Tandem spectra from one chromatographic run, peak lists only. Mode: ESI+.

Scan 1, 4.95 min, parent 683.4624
masses: [59.0660,433.1485,455.1244,511.1850,567.2747,610.2823,622.3215,623.3176,623.4099,623.4391,623.4540,683.4632]
heights: [0.06,0.06,0.06,0.02,0.16,0.09,0.15,0.39,0.04,0.02,0.06,1.00]

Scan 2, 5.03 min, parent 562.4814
masses: [83.0810,100.1108,463.3792,562.4871]
heights: [0.02,0.42,0.49,1.00]

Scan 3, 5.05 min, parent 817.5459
masses: [163.1101,184.0688,185.0832,219.1736,470.2217,503.2917,526.2988,576.2691,632.3385,670.3930,686.1917,688.3929,697.5361,713.4731,713.4944,744.4315,744.4623,757.5277,759.5988,800.5037,800.5302,817.5550]
heights: [0.08,0.04,0.02,0.12,0.06,0.13,0.03,0.20,0.33,0.02,0.02,0.56,0.09,0.05,0.15,0.05,0.12,0.04,0.03,0.03,0.07,1.00]

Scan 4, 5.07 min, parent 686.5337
masses: [124.9992,184.0736,474.4603,474.4732,492.4673,514.4611,638.4494,669.4393,675.5475,676.5206]
heights: [0.02,0.46,0.03,0.03,0.04,0.30,0.60,0.04,1.00,0.07]

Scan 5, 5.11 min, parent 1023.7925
masses: [184.0743,262.2514,263.2573,501.4874,518.4932,519.4949,537.5065,638.4498,639.4533,675.5411,676.5508,681.5638,686.5203,697.5252,698.5243,699.5534,778.0583,861.6151,1002.9793,1005.5967,1005.6538,1023.7941]
heights: [0.16,0.05,0.03,0.02,0.14,0.20,0.04,0.17,0.03,1.00,0.03,0.05,0.04,0.79,0.05,0.02,0.03,0.02,0.02,0.03,0.35,0.89]

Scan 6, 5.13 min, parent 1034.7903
masses: [414.2744,514.4595,638.4551,644.2954,697.5253,698.5300,1034.7930]
heights: [0.02,0.05,0.16,0.03,1.00,0.05,0.60]

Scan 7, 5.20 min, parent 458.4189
masses: [156.1466,174.1485,325.3070,325.3197,440.4212,458.4253]
heights: [0.02,0.17,0.02,0.04,0.06,1.00]

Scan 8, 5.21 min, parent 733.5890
masses: [100.1109,184.0732,186.0761,437.3098,465.3525,540.4774,664.4575,664.4864,675.5421,715.5762,723.5408]
heights: [0.02,0.76,0.03,0.05,0.25,0.10,0.06,0.07,1.00,0.06,0.12]

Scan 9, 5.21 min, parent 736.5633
masses: [184.0760,678.5059,736.5536]
heights: [0.21,1.00,0.56]

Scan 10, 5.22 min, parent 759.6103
masses: [184.0734,701.5592,759.5995]
heights: [0.29,1.00,0.21]

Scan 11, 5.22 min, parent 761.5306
masses: [163.1095,179.1085,184.0723,185.0751,185.0898,186.0806,219.1735,444.2143,540.4682,576.2764,632.3134,632.3402,685.5760,688.3998,701.5347,702.5665,703.5634,723.5406,731.5209,744.4708,744.4993,761.5350]
heights: [0.03,0.03,0.25,0.05,0.03,0.03,0.44,0.02,0.07,0.04,0.05,0.10,0.03,0.25,0.05,0.18,1.00,0.16,0.10,0.03,0.03,0.04]

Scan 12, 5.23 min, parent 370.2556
masses: [104.1127,118.9171,118.9251,162.9482,222.0198,262.2578,361.2510,370.2588]
heights: [0.05,0.05,0.03,0.33,0.09,0.29,0.22,1.00]

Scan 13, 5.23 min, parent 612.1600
masses: [207.0273,223.0608,265.0169,266.9940,281.0515,297.0812,299.0605,355.0713,371.1018,373.0779,487.0591,595.1370,612.1641]
heights: [0.22,0.37,0.08,0.17,1.00,0.47,0.23,0.80,0.07,0.03,0.05,0.46,0.83]

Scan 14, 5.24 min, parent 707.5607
masses: [494.4911,518.4874,518.5051,524.4995,648.4960,707.5666]
heights: [0.05,0.02,0.01,0.23,0.31,1.00]

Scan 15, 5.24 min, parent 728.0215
masses: [184.0762,262.2570,360.9933,368.7442,460.2805,469.2795,500.4795,518.4730,518.4869,518.5090,695.3881,695.4038,698.4901,728.0233]
heights: [0.03,0.02,0.03,0.01,0.01,0.07,0.08,0.02,0.04,0.02,0.03,0.01,0.04,1.00]

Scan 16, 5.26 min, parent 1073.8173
masses: [540.4722,664.4666,723.5391,724.5387,1073.8114]
heights: [0.05,0.14,1.00,0.03,0.61]

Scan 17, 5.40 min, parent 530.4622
masses: [100.1152,151.0743,167.0684,193.0886,355.2586,413.3412,429.9869,431.3530,530.4589]
heights: [0.06,0.05,0.12,0.02,0.03,0.04,0.02,1.00,0.30]

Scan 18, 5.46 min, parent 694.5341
masses: [74.0947,184.0757,185.0712,187.0909,359.2640,579.5372,635.5275,649.3296,694.5324]
heights: [0.02,0.04,0.03,0.02,0.02,1.00,0.03,0.04,0.96]

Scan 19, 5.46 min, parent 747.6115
masses: [184.0728,689.5579,747.6027]
heights: [0.31,1.00,0.23]

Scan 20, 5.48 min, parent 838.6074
masses: [184.0729,780.5513,838.6049]
heights: [0.12,1.00,0.22]

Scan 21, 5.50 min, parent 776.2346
masses: [184.0723,223.0644,266.9997,281.0500,297.0817,341.0169,355.0705,371.1007,429.0872,445.1199,503.1023,519.1415,593.4626,616.1736,617.1760,690.4944,717.4551,725.1722,741.1890,749.5661,752.5223,776.2318]
heights: [0.05,0.06,0.07,0.18,0.06,0.09,0.33,0.37,0.19,0.22,0.14,0.06,0.14,0.06,0.07,0.03,0.13,0.04,0.17,0.04,0.04,1.00]

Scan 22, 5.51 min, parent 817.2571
masses: [59.0627,179.1024,184.0675,219.1731,502.3283,582.3358,690.4998,711.5453,730.5219,730.5434,744.4674,752.5184,758.5565,758.5734,759.5574,759.5971,786.0099,787.0172,800.5254,817.2572]
heights: [0.10,0.03,0.07,0.11,0.02,0.02,0.01,0.05,0.01,0.22,0.03,0.03,0.03,0.08,0.04,0.03,0.03,0.09,0.06,1.00]

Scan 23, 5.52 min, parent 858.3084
masses: [100.1129,427.2628,569.4550,724.5521,733.5344,776.5308,800.5833,826.9646,827.0095,858.3090]
heights: [0.17,0.05,0.03,0.02,0.06,0.12,0.10,0.02,0.07,1.00]

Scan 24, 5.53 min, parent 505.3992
masses: [59.0635,84.0811,422.2326,505.3979]
heights: [0.42,0.04,0.03,1.00]

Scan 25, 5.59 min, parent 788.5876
masses: [184.0727,701.5536,730.5321,788.5980]
heights: [0.17,0.03,1.00,0.38]

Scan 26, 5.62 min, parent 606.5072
masses: [165.0907,177.0939,317.2382,359.3003,405.3725,429.3734,489.3915,528.4799,606.5026]
heights: [0.02,0.08,0.03,0.02,0.07,0.44,1.00,0.02,0.16]

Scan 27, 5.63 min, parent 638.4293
masses: [88.0777,88.1126,223.0520,241.1955,243.1760,271.2045,279.1114,335.1742,453.1230,509.1843,565.2496,582.2497,621.3083]
heights: [0.02,0.04,0.02,0.03,0.02,0.03,0.03,0.07,0.09,0.22,0.15,0.02,1.00]

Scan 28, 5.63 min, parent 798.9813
masses: [184.0743,219.1761]
heights: [1.00,0.04]

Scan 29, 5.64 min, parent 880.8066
masses: [97.0766,184.0715,490.3888,538.5078,603.5305,756.5490,780.5518,781.5585,793.5507,820.4877,845.6217,862.6348]
heights: [0.02,0.11,0.06,0.08,0.05,0.02,0.33,1.00,0.03,0.04,0.04,0.03]

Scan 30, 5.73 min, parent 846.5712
masses: [184.0737,444.2139,503.2897,504.2960,595.4611,663.4924,667.4775,726.5457,741.5258,742.5274,759.5624,778.5325,786.5629,786.5860,787.4610,787.4893,788.5645,846.5788]
heights: [0.06,0.02,0.06,0.05,0.02,0.01,0.01,0.02,0.01,0.12,0.01,0.05,0.03,0.01,0.01,0.02,0.12,1.00]

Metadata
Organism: Homo sapiens
Sample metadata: material: plasma; clinical group: scleroderma, high risk, borderline pulmonary pressures; method: reversed-phase LC-MS, positive mode, QTOF; treatment: rest
Data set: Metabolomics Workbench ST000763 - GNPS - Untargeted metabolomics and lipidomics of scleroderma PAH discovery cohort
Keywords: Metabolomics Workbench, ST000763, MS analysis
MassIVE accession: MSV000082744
